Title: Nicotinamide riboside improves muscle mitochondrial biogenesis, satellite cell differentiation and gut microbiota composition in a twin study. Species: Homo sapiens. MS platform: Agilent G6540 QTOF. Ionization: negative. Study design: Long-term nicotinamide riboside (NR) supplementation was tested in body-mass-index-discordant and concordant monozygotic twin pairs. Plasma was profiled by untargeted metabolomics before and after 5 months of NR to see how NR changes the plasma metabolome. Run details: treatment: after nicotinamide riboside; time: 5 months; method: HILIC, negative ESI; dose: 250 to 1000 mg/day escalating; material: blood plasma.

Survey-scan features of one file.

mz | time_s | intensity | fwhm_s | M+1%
765.013 | 59 | 9.1e2 | 9 | -
721.001 | 59 | 8.6e2 | 9 | -
825.005 | 60 | 8.8e2 | 23 | -
735.007 | 60 | 8.3e2 | 11 | -
558.989 | 60 | 8.8e2 | 2 | -
639.002 | 60 | 8.7e2 | 8 | -
520.996 | 61 | 1.2e3 | 21 | -
478.996 | 61 | 1.1e3 | 13 | -
549.001 | 61 | 1.0e3 | 14 | -
598.999 | 61 | 9.6e2 | 17 | -
611.000 | 61 | 9.4e2 | 17 | -
705.002 | 61 | 9.3e2 | 15 | -
898.999 | 61 | 9.2e2 | 9 | -
651.004 | 61 | 9.1e2 | 17 | -
428.998 | 62 | 1.2e3 | 18 | -
250.994 | 62 | 1.2e3 | 4 | -
412.999 | 62 | 1.2e3 | 3 | -
180.990 | 62 | 1.2e3 | 6 | -
538.997 | 62 | 1.1e3 | 23 | -
627.004 | 62 | 1.1e3 | 27 | -
228.991 | 62 | 1.1e3 | 10 | -
552.999 | 62 | 1.1e3 | 34 | -
555.002 | 62 | 1.1e3 | 26 | -
528.998 | 62 | 1.1e3 | 21 | -
240.990 | 62 | 1.1e3 | 4 | -
388.995 | 62 | 1.0e3 | 10 | -
691.004 | 62 | 1.0e3 | 26 | -
288.999 | 62 | 1.0e3 | 4 | -
757.009 | 62 | 1.0e3 | 10 | -
745.006 | 62 | 9.6e2 | 7 | -
304.990 | 62 | 9.6e2 | 12 | -
755.004 | 62 | 9.5e2 | 16 | -
348.997 | 62 | 9.5e2 | 17 | -
608.994 | 62 | 9.2e2 | 5 | -
747.004 | 62 | 9.2e2 | 76 | -
556.995 | 62 | 9.2e2 | 20 | -
190.994 | 62 | 9.0e2 | 6 | -
280.995 | 62 | 8.9e2 | 7 | -
222.985 | 62 | 8.5e2 | 4 | -
851.007 | 62 | 8.5e2 | 26 | -
865.011 | 62 | 8.3e2 | 20 | -
811.010 | 62 | 8.2e2 | 10 | -
761.000 | 62 | 8.2e2 | 4 | -
729.000 | 62 | 8.1e2 | 12 | -
937.010 | 62 | 7.9e2 | 9 | -
799.001 | 62 | 7.6e2 | 17 | -
861.012 | 62 | 7.6e2 | 9 | -
444.993 | 62 | 1.2e3 | 13 | -
512.996 | 62 | 1.2e3 | 24 | -
659.001 | 62 | 1.2e3 | 7 | -
500.996 | 62 | 1.2e3 | 37 | -
751.005 | 62 | 1.2e3 | 12 | -
564.999 | 62 | 1.2e3 | 10 | -
670.997 | 62 | 1.2e3 | 9 | -
613.004 | 62 | 1.2e3 | 11 | -
629.003 | 62 | 1.2e3 | 42 | 46
168.990 | 62 | 1.1e3 | 3 | -
695.004 | 62 | 1.1e3 | 24 | -
278.991 | 62 | 1.1e3 | 2 | -
787.010 | 62 | 1.1e3 | 11 | -
588.996 | 62 | 1.1e3 | 8 | -
320.995 | 62 | 1.1e3 | 6 | -
360.994 | 62 | 1.1e3 | 24 | -
717.518 | 62 | 1.1e3 | 3 | -
548.999 | 62 | 1.1e3 | 35 | -
410.995 | 62 | 1.1e3 | 43 | -
737.005 | 62 | 1.1e3 | 12 | -
497.001 | 62 | 1.1e3 | 33 | -
284.999 | 62 | 1.1e3 | 7 | -
605.002 | 62 | 1.0e3 | 24 | -
707.005 | 62 | 1.0e3 | 48 | -
717.001 | 62 | 1.0e3 | 51 | -
669.006 | 62 | 1.0e3 | 12 | -
753.008 | 62 | 1.0e3 | 18 | -
638.997 | 62 | 1.0e3 | 14 | -
236.995 | 62 | 1.0e3 | 11 | -
442.997 | 62 | 1.0e3 | 29 | -
777.009 | 62 | 9.4e2 | 16 | -
155.874 | 62 | 9.3e2 | 15 | -
298.995 | 62 | 9.0e2 | 57 | -
208.985 | 62 | 9.0e2 | 9 | -
725.002 | 62 | 8.9e2 | 8 | -
783.006 | 62 | 8.9e2 | 53 | -
779.002 | 62 | 8.8e2 | 17 | -
609.005 | 62 | 8.8e2 | 19 | -
763.004 | 62 | 8.6e2 | 18 | -
867.001 | 62 | 8.5e2 | 7 | -
931.012 | 62 | 8.5e2 | 17 | -
803.005 | 62 | 8.5e2 | 10 | -
855.006 | 62 | 8.3e2 | 22 | -
889.013 | 62 | 8.2e2 | 23 | -
773.006 | 62 | 8.1e2 | 31 | -
821.005 | 62 | 8.0e2 | 21 | -
246.997 | 62 | 7.9e2 | 7 | -
270.989 | 62 | 7.8e2 | 6 | -
847.005 | 62 | 7.8e2 | 29 | -
204.991 | 62 | 7.8e2 | 4 | -
877.013 | 62 | 7.8e2 | 10 | -
907.002 | 62 | 7.7e2 | 13 | -
993.011 | 62 | 7.7e2 | 13 | -
894.995 | 62 | 7.7e2 | 4 | -
885.005 | 62 | 7.6e2 | 21 | -
621.000 | 63 | 1.2e3 | 40 | -
392.995 | 63 | 1.2e3 | 13 | -
681.001 | 63 | 1.2e3 | 9 | -
590.995 | 63 | 1.1e3 | 19 | -
296.999 | 63 | 1.1e3 | 18 | -
586.999 | 63 | 1.1e3 | 19 | -
176.998 | 63 | 1.1e3 | 6 | -
649.005 | 63 | 1.1e3 | 13 | -
428.995 | 63 | 1.0e3 | 6 | -
577.004 | 63 | 1.0e3 | 10 | -
625.004 | 63 | 9.9e2 | 24 | -
446.997 | 63 | 9.8e2 | 7 | -
703.004 | 63 | 9.7e2 | 9 | 54
653.000 | 63 | 9.4e2 | 20 | -
791.002 | 63 | 9.3e2 | 3 | -
839.006 | 63 | 8.9e2 | 4 | -
212.979 | 63 | 8.7e2 | 6 | -
711.001 | 63 | 8.4e2 | 6 | -
903.015 | 63 | 8.2e2 | 7 | -
656.997 | 63 | 8.2e2 | 12 | -
969.010 | 63 | 8.1e2 | 16 | -
785.006 | 63 | 8.0e2 | 34 | -
752.995 | 63 | 7.9e2 | 8 | -
835.001 | 63 | 7.9e2 | 18 | -
849.015 | 63 | 7.7e2 | 6 | -
733.004 | 63 | 1.2e3 | 21 | -
405.000 | 63 | 1.2e3 | 7 | -
581.000 | 63 | 1.1e3 | 12 | -
470.999 | 63 | 1.1e3 | 15 | -
224.996 | 63 | 1.1e3 | 4 | -
558.997 | 63 | 1.0e3 | 9 | -
312.992 | 63 | 1.0e3 | 28 | -
380.993 | 63 | 1.0e3 | 11 | -
479.001 | 63 | 1.0e3 | 10 | -
254.989 | 63 | 8.5e2 | 9 | -
562.301 | 64 | 1.0e3 | 3 | -
561.002 | 64 | 9.2e2 | 15 | -
761.009 | 64 | 8.9e2 | 17 | -
542.996 | 65 | 1.1e3 | 30 | -
689.005 | 65 | 9.1e2 | 10 | -
570.996 | 65 | 1.0e3 | 42 | -
797.007 | 65 | 8.0e2 | 24 | -
508.993 | 66 | 1.0e3 | 15 | -
593.001 | 66 | 9.4e2 | 30 | -
631.006 | 66 | 9.1e2 | 6 | -
538.992 | 66 | 7.8e2 | 6 | -
348.993 | 66 | 1.0e3 | 17 | -
354.992 | 66 | 9.8e2 | 7 | -
338.995 | 66 | 9.7e2 | 7 | -
470.993 | 66 | 9.3e2 | 9 | -
321.002 | 66 | 9.3e2 | 6 | -
1033.991 | 66 | 8.9e2 | 25 | 64
590.997 | 67 | 9.8e2 | 15 | -
296.993 | 67 | 9.5e2 | 4 | -
516.992 | 67 | 8.7e2 | 6 | -
476.994 | 67 | 8.3e2 | 6 | -
423.005 | 68 | 9.6e2 | 3 | -
328.992 | 68 | 8.9e2 | 6 | -
565.003 | 68 | 1.1e3 | 9 | -
711.010 | 68 | 9.7e2 | 24 | -
588.328 | 68 | 9.6e2 | 4 | -
238.997 | 68 | 7.8e2 | 4 | -
636.349 | 69 | 1.1e3 | 4 | -
519.001 | 69 | 1.1e3 | 7 | -
727.003 | 69 | 1.0e3 | 7 | -
250.993 | 69 | 8.9e2 | 13 | -
613.005 | 69 | 8.0e2 | 10 | -
558.332 | 69 | 7.7e2 | 2 | -
524.336 | 69 | 1.1e3 | 4 | -
556.317 | 69 | 9.6e2 | 2 | -
400.991 | 70 | 1.1e3 | 7 | -
334.990 | 70 | 9.6e2 | 6 | -
765.001 | 70 | 7.9e2 | 7 | -
725.006 | 70 | 7.8e2 | 6 | -
839.014 | 70 | 7.8e2 | 12 | -
611.000 | 71 | 9.7e2 | 5 | -
510.253 | 71 | 9.6e2 | 2 | -
786.994 | 71 | 9.5e2 | 5 | -
699.003 | 71 | 9.3e2 | 22 | -
449.002 | 71 | 8.8e2 | 7 | -
629.009 | 71 | 8.0e2 | 5 | -
278.991 | 71 | 7.8e2 | 15 | -
544.999 | 71 | 1.1e3 | 8 | -
853.005 | 71 | 8.0e2 | 18 | -
554.304 | 71 | 8.0e2 | 2 | -
373.004 | 72 | 1.0e3 | 4 | -
304.992 | 72 | 9.1e2 | 12 | -
346.993 | 72 | 8.6e2 | 6 | -
334.995 | 72 | 8.3e2 | 11 | -
711.000 | 72 | 7.9e2 | 6 | -
286.993 | 72 | 7.8e2 | 7 | -
741.003 | 72 | 7.8e2 | 17 | -
505.001 | 73 | 1.1e3 | 23 | -
538.996 | 73 | 1.1e3 | 14 | -
282.998 | 73 | 8.4e2 | 10 | -
623.000 | 73 | 8.3e2 | 7 | -
312.988 | 73 | 8.0e2 | 9 | -
530.301 | 73 | 1.1e3 | 2 | -
230.988 | 74 | 1.2e3 | 10 | -
650.998 | 74 | 9.8e2 | 6 | -
787.008 | 74 | 8.3e2 | 11 | -
479.001 | 74 | 7.6e2 | 11 | -
256.986 | 74 | 9.4e2 | 4 | -
424.991 | 74 | 8.0e2 | 10 | -
811.003 | 74 | 7.7e2 | 6 | -
656.318 | 75 | 9.7e2 | 3 | -
815.011 | 75 | 7.7e2 | 7 | -
342.990 | 76 | 1.1e3 | 9 | -
320.996 | 76 | 9.6e2 | 9 | -
404.999 | 76 | 9.2e2 | 15 | -
729.003 | 76 | 8.7e2 | 63 | -
673.002 | 76 | 8.6e2 | 25 | -
721.000 | 76 | 7.9e2 | 12 | -
306.996 | 76 | 1.2e3 | 15 | -
558.328 | 76 | 1.0e3 | 4 | -
291.005 | 76 | 9.9e2 | 4 | -
436.996 | 76 | 9.4e2 | 5 | -
619.005 | 76 | 9.2e2 | 6 | -
837.000 | 76 | 9.1e2 | 10 | -
378.999 | 76 | 8.1e2 | 4 | -
611.011 | 76 | 7.6e2 | 6 | -
259.000 | 77 | 1.1e3 | 20 | -
364.998 | 77 | 1.0e3 | 10 | -
494.998 | 77 | 1.0e3 | 17 | -
612.995 | 77 | 9.4e2 | 7 | -
679.008 | 77 | 7.9e2 | 8 | -
506.325 | 77 | 1.0e3 | 2 | -
688.998 | 77 | 9.5e2 | 4 | -
656.997 | 77 | 8.4e2 | 9 | -
544.991 | 77 | 7.9e2 | 7 | -
703.003 | 77 | 7.9e2 | 6 | -
412.998 | 77 | 7.8e2 | 16 | -
426.992 | 77 | 7.6e2 | 4 | -
230.986 | 78 | 1.1e3 | 5 | -
450.995 | 78 | 1.1e3 | 6 | -
530.999 | 79 | 1.0e3 | 21 | -
587.005 | 79 | 1.0e3 | 6 | 43
454.998 | 79 | 9.9e2 | 39 | -
464.995 | 79 | 9.2e2 | 10 | -
334.989 | 79 | 8.8e2 | 6 | -
288.992 | 79 | 1.1e3 | 11 | -
262.992 | 79 | 9.1e2 | 4 | -
554.304 | 79 | 8.7e2 | 2 | -
212.994 | 79 | 8.3e2 | 10 | -
406.993 | 80 | 1.0e3 | 4 | -
608.991 | 80 | 9.6e2 | 7 | -
669.005 | 80 | 9.3e2 | 9 | -
475.002 | 80 | 8.2e2 | 6 | -
504.308 | 80 | 8.1e2 | 4 | -
640.993 | 80 | 7.6e2 | 5 | -
368.994 | 80 | 1.2e3 | 11 | -
466.994 | 80 | 1.1e3 | 7 | -
1554.991 | 80 | 1.1e3 | 2 | 88
432.994 | 80 | 1.0e3 | 9 | -
384.994 | 80 | 1.0e3 | 12 | -
402.996 | 80 | 1.0e3 | 49 | -
512.995 | 80 | 9.4e2 | 12 | -
705.000 | 80 | 9.2e2 | 24 | -
240.991 | 80 | 9.0e2 | 3 | -
606.994 | 80 | 8.7e2 | 17 | -
733.005 | 80 | 8.6e2 | 31 | -
444.996 | 80 | 8.1e2 | 10 | -
426.986 | 81 | 1.0e3 | 12 | -
524.996 | 81 | 9.9e2 | 39 | -
378.992 | 81 | 9.4e2 | 6 | -
392.992 | 81 | 9.1e2 | 12 | -
480.998 | 81 | 8.9e2 | 12 | -
851.004 | 81 | 8.4e2 | 13 | -
1103.650 | 81 | 8.4e2 | 4 | -
576.999 | 81 | 8.2e2 | 18 | -
767.002 | 81 | 7.8e2 | 8 | -
272.996 | 81 | 7.6e2 | 7 | -
380.998 | 82 | 1.1e3 | 13 | -
599.000 | 82 | 1.1e3 | 20 | -
510.995 | 82 | 7.8e2 | 12 | -
499.000 | 82 | 9.8e2 | 9 | -
552.995 | 82 | 9.4e2 | 5 | -
242.988 | 82 | 9.2e2 | 17 | -
461.002 | 82 | 8.7e2 | 7 | -
865.011 | 82 | 8.3e2 | 41 | -
286.991 | 82 | 8.0e2 | 4 | -
686.999 | 82 | 8.0e2 | 5 | -
596.356 | 83 | 1.1e3 | 2 | -
446.997 | 83 | 9.4e2 | 7 | -
476.991 | 83 | 9.3e2 | 10 | -
609.001 | 83 | 8.8e2 | 9 | -
619.002 | 83 | 8.7e2 | 13 | -
861.009 | 83 | 7.7e2 | 7 | -
250.996 | 84 | 9.4e2 | 9 | -
483.002 | 84 | 8.4e2 | 4 | -
372.999 | 84 | 1.1e3 | 13 | -
406.996 | 84 | 1.1e3 | 24 | -
274.995 | 84 | 1.1e3 | 5 | -
486.997 | 84 | 1.0e3 | 17 | -
344.988 | 84 | 9.9e2 | 10 | -
370.996 | 84 | 9.0e2 | 6 | -
352.987 | 84 | 9.0e2 | 4 | -
420.998 | 85 | 9.8e2 | 13 | -
651.007 | 85 | 9.6e2 | 12 | -
412.990 | 85 | 9.5e2 | 5 | -
460.994 | 85 | 9.0e2 | 4 | -
642.996 | 85 | 8.9e2 | 9 | -
426.993 | 85 | 8.8e2 | 20 | -
534.999 | 85 | 1.0e3 | 21 | -
430.995 | 85 | 1.0e3 | 21 | -
576.995 | 85 | 8.3e2 | 6 | -
350.993 | 86 | 1.2e3 | 13 | -
336.995 | 86 | 1.0e3 | 8 | -
230.989 | 86 | 9.9e2 | 7 | -
268.986 | 86 | 9.7e2 | 4 | -
304.990 | 86 | 8.9e2 | 10 | -
655.009 | 86 | 7.8e2 | 8 | -
119.036 | 86 | 7.8e2 | 86 | -
296.997 | 87 | 1.1e3 | 16 | -
448.997 | 87 | 1.1e3 | 22 | -
665.000 | 87 | 9.8e2 | 15 | -
587.004 | 87 | 9.4e2 | 13 | -
320.994 | 87 | 8.9e2 | 18 | -
657.000 | 87 | 8.8e2 | 11 | -
404.993 | 87 | 8.8e2 | 7 | -
532.993 | 87 | 8.6e2 | 7 | -
801.008 | 87 | 8.4e2 | 46 | -
528.998 | 87 | 8.3e2 | 12 | -
458.994 | 87 | 1.2e3 | 15 | -
578.998 | 87 | 1.0e3 | 20 | -
623.002 | 87 | 1.0e3 | 21 | -
432.998 | 87 | 9.8e2 | 10 | -
384.997 | 87 | 9.3e2 | 10 | -
685.002 | 87 | 9.3e2 | 38 | -
513.003 | 87 | 9.1e2 | 3 | -
588.994 | 87 | 9.1e2 | 22 | -
637.007 | 87 | 8.8e2 | 7 | -
779.001 | 87 | 8.5e2 | 33 | -
340.998 | 88 | 1.2e3 | 9 | -
689.005 | 88 | 9.5e2 | 15 | -
634.999 | 88 | 9.5e2 | 6 | -
560.998 | 88 | 9.3e2 | 31 | -
947.018 | 88 | 8.5e2 | 4 | -
558.998 | 88 | 8.3e2 | 18 | -
917.014 | 88 | 7.7e2 | 9 | -
450.993 | 88 | 1.2e3 | 12 | -
424.993 | 88 | 1.0e3 | 30 | -
508.995 | 88 | 9.6e2 | 31 | -
807.012 | 88 | 9.5e2 | 9 | -
693.006 | 88 | 9.2e2 | 30 | -
715.004 | 88 | 9.0e2 | 19 | -
481.002 | 88 | 8.8e2 | 9 | -
284.996 | 88 | 8.1e2 | 25 | -
250.993 | 88 | 8.1e2 | 10 | -
763.011 | 88 | 8.0e2 | 12 | -
809.005 | 88 | 7.9e2 | 14 | -
318.989 | 89 | 1.0e3 | 15 | -
414.997 | 89 | 9.5e2 | 19 | -
506.993 | 89 | 9.3e2 | 22 | -
564.998 | 89 | 8.9e2 | 4 | -
352.998 | 89 | 8.8e2 | 5 | -
417.001 | 90 | 1.2e3 | 12 | -
749.003 | 90 | 1.0e3 | 21 | -
421.001 | 90 | 9.8e2 | 13 | -
474.996 | 90 | 9.4e2 | 15 | -
626.998 | 90 | 9.3e2 | 17 | -
546.999 | 90 | 9.1e2 | 21 | -
731.001 | 90 | 8.1e2 | 21 | -
761.005 | 90 | 7.9e2 | 32 | -
658.998 | 90 | 7.6e2 | 10 | -
606.994 | 90 | 7.6e2 | 3 | -
604.999 | 90 | 1.2e3 | 23 | -
687.001 | 90 | 9.1e2 | 22 | -
877.003 | 90 | 8.0e2 | 14 | -
577.002 | 90 | 7.8e2 | 10 | -
492.994 | 91 | 1.2e3 | 24 | -
466.999 | 91 | 1.1e3 | 17 | -
569.002 | 91 | 9.7e2 | 52 | -
517.001 | 91 | 9.3e2 | 29 | -
895.008 | 91 | 8.3e2 | 38 | -
392.990 | 91 | 9.4e2 | 3 | -
667.001 | 91 | 9.3e2 | 17 | -
662.999 | 91 | 9.3e2 | 16 | -
677.006 | 91 | 8.9e2 | 19 | -
302.989 | 91 | 8.8e2 | 20 | -
541.001 | 91 | 8.7e2 | 5 | -
903.013 | 91 | 8.7e2 | 5 | -
935.007 | 91 | 8.1e2 | 16 | -
819.005 | 91 | 8.1e2 | 45 | -
584.994 | 92 | 1.1e3 | 26 | -
405.000 | 92 | 1.1e3 | 6 | -
344.983 | 92 | 9.3e2 | 5 | -
398.998 | 92 | 9.3e2 | 21 | -
619.004 | 92 | 8.3e2 | 9 | -
388.995 | 93 | 8.8e2 | 12 | -
669.003 | 93 | 8.8e2 | 15 | -
585.003 | 93 | 8.0e2 | 7 | -
256.987 | 93 | 7.7e2 | 13 | -
498.997 | 93 | 1.0e3 | 52 | -
743.001 | 93 | 8.0e2 | 17 | -
636.998 | 93 | 8.0e2 | 5 | -
539.002 | 93 | 7.9e2 | 7 | -
505.005 | 94 | 1.1e3 | 4 | -
